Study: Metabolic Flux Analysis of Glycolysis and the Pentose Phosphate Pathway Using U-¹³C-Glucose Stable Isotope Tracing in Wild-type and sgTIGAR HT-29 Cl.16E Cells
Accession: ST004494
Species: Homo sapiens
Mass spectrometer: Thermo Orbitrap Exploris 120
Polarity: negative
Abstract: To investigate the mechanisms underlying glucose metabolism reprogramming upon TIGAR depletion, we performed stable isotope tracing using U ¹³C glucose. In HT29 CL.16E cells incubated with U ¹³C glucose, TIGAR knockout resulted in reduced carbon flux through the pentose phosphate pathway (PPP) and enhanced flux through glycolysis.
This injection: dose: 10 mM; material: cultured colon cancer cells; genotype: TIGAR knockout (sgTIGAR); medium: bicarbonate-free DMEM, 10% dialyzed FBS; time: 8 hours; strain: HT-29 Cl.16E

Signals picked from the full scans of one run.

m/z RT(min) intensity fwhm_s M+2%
371.0594 0.48 1.8e5 2 -
273.1272 0.49 8.8e5 5 -
183.1390 0.49 7.2e5 3 -
135.0450 0.49 3.9e5 1 -
315.2541 0.49 2.4e5 5 -
469.3646 0.49 2.3e5 5 -
295.1340 0.49 8.1e5 3 -
227.1653 0.49 3.0e5 3 -
165.9790 0.49 2.9e5 1 -
309.1705 0.49 2.7e5 5 -
236.1054 0.49 1.3e6 2 -
580.3257 0.49 8.8e5 5 -
582.3420 0.49 3.6e5 6 -
378.1533 0.49 2.1e5 2 -
169.1234 0.50 3.5e5 4 -
762.5850 0.50 3.3e5 6 -
258.0078 0.50 2.3e5 1 -
243.1965 0.50 2.1e5 5 -
98.9491 0.50 1.9e5 2 -
532.3604 0.50 1.8e5 4 -
239.1264 0.50 1.2e6 2 -
283.1915 0.50 3.9e5 3 -
338.1796 0.50 1.9e5 2 -
237.1860 0.51 4.1e5 2 -
281.1759 0.51 3.1e5 2 -
581.3293 0.51 2.8e5 5 -
556.2863 0.51 2.2e5 4 -
554.3096 0.51 1.9e5 5 -
564.3672 0.51 1.8e5 4 -
213.1496 0.52 5.6e5 4 -
414.2133 0.52 5.5e5 3 -
225.1496 0.52 2.7e5 5 -
373.1041 0.52 2.5e5 3 -
281.1184 0.52 2.4e5 2 -
99.0088 0.52 1.9e5 1 -
172.0404 0.52 2.5e5 1 -
269.1395 0.53 1.6e6 2 -
553.2767 0.53 5.1e5 4 -
72.9931 0.53 3.6e5 2 -
244.1377 0.53 2.7e5 2 -
203.0020 0.53 2.2e5 1 -
285.2072 0.54 3.8e5 3 -
297.1133 0.54 3.3e5 2 -
555.2819 0.54 2.4e5 4 -
225.1108 0.54 2.3e5 1 -
226.0180 0.54 2.2e5 1 -
129.0558 0.54 1.7e6 1 -
552.2733 0.54 1.5e6 4 -
506.2889 0.54 1.5e6 4 5
270.2075 0.54 4.0e5 2 -
273.1343 0.54 2.4e5 3 -
608.3933 0.54 2.1e5 3 -
201.1496 0.54 2.0e5 2 -
786.5294 0.54 1.1e6 3 -
760.5141 0.54 1.0e6 2 -
492.3460 0.54 6.9e5 4 -
134.8947 0.54 5.7e5 2 -
861.5506 0.54 4.3e5 2 -
300.0878 0.54 4.2e5 1 -
509.2885 0.54 3.9e5 2 -
864.5604 0.54 2.8e5 2 -
530.2894 0.54 2.8e5 4 -
267.1027 0.54 2.4e5 1 -
153.8686 0.54 2.4e5 4 -
359.0884 0.54 2.3e5 2 -
784.5139 0.54 1.8e5 3 -
835.5345 0.55 1.2e6 2 23
758.4979 0.55 1.1e6 2 -
478.2576 0.55 1.1e6 2 -
566.3830 0.55 9.0e5 2 -
626.3464 0.55 8.5e5 2 -
602.3465 0.55 8.3e5 2 -
807.5030 0.55 7.9e5 2 19
628.3625 0.55 7.2e5 2 -
329.2334 0.55 6.6e5 2 -
297.1344 0.55 6.4e5 1 -
732.4823 0.55 6.3e5 2 18
538.3515 0.55 6.2e5 4 -
335.1477 0.55 5.8e5 1 -
583.3715 0.55 5.7e5 2 -
833.5186 0.55 5.3e5 2 -
563.3467 0.55 5.1e5 2 -
604.3626 0.55 4.8e5 2 -
568.3989 0.55 4.2e5 2 -
583.3359 0.55 4.0e5 2 -
571.4036 0.55 3.6e5 2 -
885.5507 0.55 3.5e5 3 -
883.5344 0.55 3.4e5 3 -
504.2733 0.55 3.3e5 3 -
367.1550 0.55 3.0e5 2 -
863.5658 0.55 2.8e5 2 -
857.5187 0.55 2.7e5 2 -
881.5184 0.55 2.7e5 3 -
215.1652 0.55 2.6e5 1 -
256.1919 0.55 2.5e5 1 -
508.3412 0.55 2.4e5 2 -
810.5110 0.55 2.3e5 2 -
859.5349 0.55 2.3e5 2 -
338.1223 0.55 2.3e5 2 -
201.1132 0.55 2.1e5 2 -
735.4927 0.55 1.9e5 2 -
357.2218 0.55 1.8e5 1 -
480.3096 0.55 1.8e6 2 -
540.3672 0.55 1.4e6 2 -
464.3146 0.55 1.4e6 2 -
557.3565 0.55 9.1e5 2 7
506.3252 0.55 9.0e5 2 -
303.0641 0.55 7.2e5 1 -
578.3465 0.55 6.4e5 2 -
199.1340 0.55 6.0e5 2 -
537.3311 0.55 6.0e5 2 -
462.2991 0.55 5.7e5 2 -
277.0176 0.55 5.7e5 1 -
187.1340 0.55 5.6e5 2 -
401.0878 0.55 5.2e5 1 -
566.3461 0.55 4.7e5 2 -
568.3624 0.55 4.5e5 2 -
287.2228 0.55 4.2e5 1 -
255.1027 0.55 4.1e5 1 -
557.3206 0.55 4.1e5 2 -
636.3495 0.55 3.9e5 2 -
662.3652 0.55 3.7e5 2 -
569.3973 0.55 3.4e5 1 -
540.3307 0.55 3.4e5 2 -
600.3311 0.55 3.2e5 1 -
163.0612 0.55 3.1e5 1 -
450.2991 0.55 2.9e5 2 -
249.0322 0.55 2.7e5 1 -
573.4101 0.55 2.4e5 1 -
435.2517 0.55 2.4e5 2 -
466.3303 0.55 2.4e5 2 -
739.4124 0.55 2.4e5 1 -
483.1694 0.55 2.3e5 1 -
255.1602 0.55 2.2e5 2 -
94.0298 0.55 1.9e5 1 -
524.2784 0.56 1.7e6 2 -
498.2627 0.56 1.6e6 2 -
387.2120 0.56 1.1e6 1 -
221.0820 0.56 1.1e6 1 -
699.4173 0.56 9.9e5 2 -
526.3149 0.56 9.2e5 2 -
450.2626 0.56 8.5e5 2 -
452.2783 0.56 7.7e5 2 -
301.0991 0.56 7.6e5 1 -
526.2947 0.56 6.9e5 2 -
285.1262 0.56 6.8e5 1 -
713.3968 0.56 6.1e5 2 -
185.1183 0.56 5.1e5 2 -
639.3961 0.56 4.8e5 2 -
177.0921 0.56 4.2e5 1 -
527.2871 0.56 3.8e5 2 -
450.2070 0.56 3.8e5 1 -
365.1176 0.56 3.8e5 1 -
514.3246 0.56 3.5e5 2 -
173.1183 0.56 3.0e5 1 -
702.3917 0.56 2.8e5 2 -
287.1400 0.56 2.7e5 1 -
302.1024 0.56 2.7e5 1 -
129.0921 0.56 2.7e5 1 -
476.2783 0.56 2.6e5 2 -
653.3755 0.56 2.6e5 2 -
502.2941 0.56 2.6e5 2 -
513.2027 0.56 2.5e5 1 -
711.3812 0.56 2.5e5 2 -
543.3774 0.56 2.3e5 2 -
343.2126 0.56 2.2e5 2 -
345.2283 0.56 2.2e5 1 -
123.9021 0.56 2.0e5 2 -
227.1289 0.56 1.8e5 2 -
498.2894 0.56 1.1e6 1 -
270.1170 0.56 7.3e5 1 -
296.0823 0.56 6.2e5 1 -
135.0506 0.56 5.0e5 1 -
171.1027 0.56 2.9e5 3 -
705.4374 0.56 1.8e5 2 -
289.1017 0.57 1.2e6 2 -
418.0691 0.57 1.1e6 1 -
74.0070 0.57 9.6e5 2 -
333.0915 0.57 7.0e5 2 -
415.0945 0.57 3.7e5 2 -
751.4339 0.57 3.2e5 3 -
777.4497 0.57 2.6e5 2 -
115.0401 0.57 2.3e5 3 -
171.0597 0.57 2.1e5 1 -
188.0387 0.57 1.2e6 2 6
201.0255 0.58 4.2e5 31 -
112.9856 0.59 8.6e5 4 -
188.9863 0.60 3.1e5 2 -
154.9474 0.61 2.2e5 34 -
143.9915 0.70 3.0e5 15 -
129.0557 0.75 9.7e5 1 -
141.0170 0.78 1.8e6 2 -
85.0043 0.80 3.6e5 34 -
115.0765 0.80 1.9e5 7 -
168.9894 0.81 6.9e5 4 -
371.0594 0.82 4.4e5 14 -
182.0459 0.82 2.8e5 6 -
143.9915 0.84 2.8e5 3 -
119.9470 0.86 2.7e5 17 -
214.0333 0.86 6.1e5 5 -
281.1007 0.86 1.9e5 4 -
116.9286 0.87 6.6e5 2 -
211.0588 0.87 3.9e5 8 -
165.0782 0.88 2.9e5 6 -
143.9914 0.89 2.5e5 1 -
119.9470 0.89 2.7e5 2 -
142.0874 0.90 3.3e5 6 -
116.9286 0.91 6.7e5 2 -
149.0608 0.91 2.3e5 4 -
143.9915 0.92 2.9e5 3 -
116.9286 0.93 6.7e5 1 -
119.9470 0.93 3.0e5 4 -
169.0699 0.94 2.6e5 1 -
142.0874 0.95 3.5e5 3 -
166.0510 0.96 1.7e6 2 -
168.9894 0.97 6.7e5 1 -
138.0561 0.97 3.6e5 3 -
143.9915 0.97 3.4e5 3 -
166.0510 0.98 1.8e6 3 -
122.0612 0.98 4.0e5 5 -
116.9286 0.99 7.3e5 3 -
169.0700 0.99 4.8e5 2 -
168.9894 1.00 6.8e5 3 -
116.9286 1.01 7.1e5 1 -
73.0295 1.01 2.7e5 2 -
119.9470 1.05 3.5e5 6 -
153.9816 1.05 2.3e5 5 -
116.9286 1.05 6.8e5 4 -
73.0295 1.06 2.9e5 14 -
85.0043 1.08 4.8e5 8 -
168.9894 1.08 7.2e5 4 -
101.0608 1.08 3.8e5 3 -
139.0765 1.09 3.3e5 2 -
116.9286 1.09 6.2e5 2 -
438.0265 1.09 4.8e5 10 -
268.0439 1.09 2.6e5 5 -
375.0308 1.10 8.2e5 10 5
457.0340 1.10 2.8e5 10 -
101.0608 1.11 4.2e5 6 -
168.9894 1.13 7.0e5 3 -
119.9470 1.14 3.0e5 2 -
115.0401 1.15 5.6e5 2 -
116.9286 1.16 6.1e5 4 -
119.9470 1.16 3.1e5 4 -
115.0401 1.17 5.6e5 1 -
134.0473 1.17 4.6e5 2 -
134.0472 1.19 6.0e5 1 -
168.9894 1.20 6.9e5 3 -
116.9286 1.20 6.1e5 3 -
134.0473 1.21 6.4e5 2 -
119.9470 1.22 3.3e5 2 -
128.0717 1.23 1.9e5 7 -
116.9286 1.24 6.0e5 4 -
82.9541 1.24 2.2e5 3 -
524.2997 1.24 2.0e5 38 -
134.0472 1.24 5.1e5 3 -
168.9894 1.26 6.4e5 4 -
168.9894 1.28 6.3e5 2 -
119.9470 1.29 3.2e5 4 -
248.0234 1.30 2.6e5 4 5
522.2838 1.31 3.8e5 41 -
119.9470 1.32 3.3e5 1 -
126.9051 1.34 1.4e6 2 -
168.9894 1.34 7.0e5 2 -
211.8826 1.35 2.2e5 2 -
119.9470 1.36 3.4e5 3 -
599.3212 1.37 1.9e5 32 -
168.9894 1.38 6.5e5 1 -
143.9915 1.38 4.2e5 28 -
119.9470 1.39 3.3e5 6 -
597.3046 1.39 5.4e5 40 -
168.9894 1.40 6.4e5 2 -
243.0622 1.42 3.1e5 5 -
73.0295 1.43 2.7e5 12 -
121.0295 1.43 2.4e5 1 -
101.0608 1.45 2.3e5 1 -
121.0295 1.46 6.0e5 4 -
154.9474 1.46 1.8e5 29 -
387.0261 1.47 1.9e5 37 -
112.0517 1.47 7.1e5 6 -
223.0202 1.49 2.1e5 60 -
192.0666 1.49 2.0e5 8 -
273.1279 1.49 2.7e5 12 -
154.9474 1.50 1.9e5 6 -
116.9286 1.50 5.3e5 2 -
101.0608 1.50 4.4e5 3 -
143.9915 1.50 4.2e5 4 -
119.9470 1.51 2.8e5 3 -
116.9286 1.54 5.2e5 2 -
119.9470 1.54 2.5e5 2 -
195.0874 1.55 2.9e5 4 -
305.0231 1.56 2.8e5 41 -
209.0455 1.56 2.3e5 4 -
101.0608 1.57 9.5e5 4 -
171.8853 1.58 4.3e5 1 -
197.9064 1.58 6.0e5 1 -
161.9136 1.58 5.9e5 1 -
168.9894 1.59 7.7e5 12 -
316.9211 1.59 9.0e5 4 -
663.0353 1.59 3.5e5 3 -
773.7568 1.59 3.5e5 3 -
688.7791 1.59 3.1e5 3 -
911.7638 1.59 1.9e5 3 -
502.8502 1.60 7.9e5 3 -
817.0166 1.60 7.4e5 3 -
748.0130 1.60 5.4e5 3 -
213.9165 1.60 4.4e5 3 -
603.8017 1.60 3.0e5 3 -
986.9714 1.60 3.0e5 3 -
161.9136 1.60 1.2e6 3 -
647.0613 1.60 7.6e5 4 7
757.7828 1.60 6.4e5 3 -
241.8990 1.60 6.2e5 3 -
195.9060 1.60 6.0e5 3 -
240.9021 1.60 5.4e5 3 -
134.8947 1.60 5.0e5 3 -
927.7381 1.60 2.6e5 3 -
332.8951 1.60 1.9e5 4 -
152.9114 1.60 1.7e6 3 -
247.8923 1.60 1.6e6 3 -
486.8762 1.60 1.4e6 3 -
225.9266 1.60 1.2e6 3 -
202.0788 1.60 1.0e6 3 -
672.8054 1.60 7.8e5 3 -
741.8090 1.60 6.2e5 3 -
106.9185 1.60 6.1e5 3 -
249.8920 1.60 4.1e5 3 -
115.9207 1.60 3.6e5 2 -
826.7867 1.60 3.5e5 3 -
199.9017 1.60 3.4e5 3 -
73.0295 1.60 3.1e5 21 -
562.0837 1.60 2.5e5 3 -
247.8984 1.60 2.2e5 3 -
858.7344 1.60 2.1e5 3 -
401.8986 1.61 1.8e6 3 -
571.8538 1.61 1.3e6 3 -
587.8278 1.61 9.5e5 3 -
656.8315 1.61 9.3e5 3 -
732.0390 1.61 7.4e5 3 -
417.8726 1.61 6.3e5 3 -
203.0866 1.61 4.6e5 3 -
901.9940 1.61 4.5e5 3 -
832.9906 1.61 4.5e5 4 -
149.9131 1.61 2.3e5 3 -
518.8242 1.61 2.1e5 3 -
842.7606 1.61 4.2e5 3 -
917.9681 1.61 3.8e5 3 15
1002.9452 1.61 2.6e5 3 -
101.0608 1.62 9.9e5 5 -
334.9780 1.62 6.8e5 2 34
120.0316 1.62 2.0e5 84 -
336.9847 1.62 2.2e5 2 59
168.9894 1.63 7.3e5 3 -
217.8782 1.63 2.3e5 3 -
119.9470 1.66 2.3e5 2 -
108.0067 1.67 2.0e5 6 -
143.9915 1.67 3.1e5 4 -
155.0737 1.67 2.9e5 5 -
168.9894 1.68 5.5e5 1 -
110.9812 1.68 2.5e5 5 -
238.0446 1.69 7.7e5 5 -
153.0670 1.69 7.6e5 5 -
235.0700 1.69 6.2e5 5 -
240.0513 1.69 2.8e5 5 -
119.9470 1.69 2.5e5 1 -
237.0768 1.69 2.4e5 5 -
143.9915 1.70 3.5e5 1 -
168.9894 1.70 5.6e5 4 -
116.9286 1.73 4.4e5 2 -
192.0611 1.73 1.9e5 6 -
143.9915 1.73 4.1e5 2 -
119.9470 1.73 2.9e5 5 -
168.9894 1.76 5.3e5 8 -
119.9470 1.78 2.8e5 1 -
151.0261 1.78 2.0e5 1 -
143.9915 1.79 4.9e5 4 -
119.9470 1.80 2.6e5 4 -
143.9915 1.81 5.1e5 2 -
151.0262 1.83 1.1e6 2 -
85.0043 1.83 3.5e5 29 -
136.0074 1.85 5.6e5 1 -
163.0183 1.85 7.9e5 2 -
151.0262 1.86 1.8e6 2 -
116.9286 1.86 3.6e5 4 -
176.0387 1.86 1.8e5 3 -
136.0074 1.86 5.8e5 1 6
143.9915 1.86 4.8e5 3 -
247.9959 1.87 2.8e5 4 5
119.9470 1.87 2.1e5 1 -
168.9894 1.91 4.8e5 3 -
143.9915 1.92 5.1e5 3 -
116.9286 1.92 3.3e5 3 -
85.0043 1.93 4.3e5 2 -
143.9915 1.95 5.2e5 2 -
168.9894 1.95 4.3e5 3 -
112.0517 1.96 3.3e5 2 -
85.0043 1.97 3.5e5 2 -
172.0219 1.98 2.0e5 5 -
174.9964 1.99 2.3e5 5 -
112.0517 1.99 3.0e5 2 -
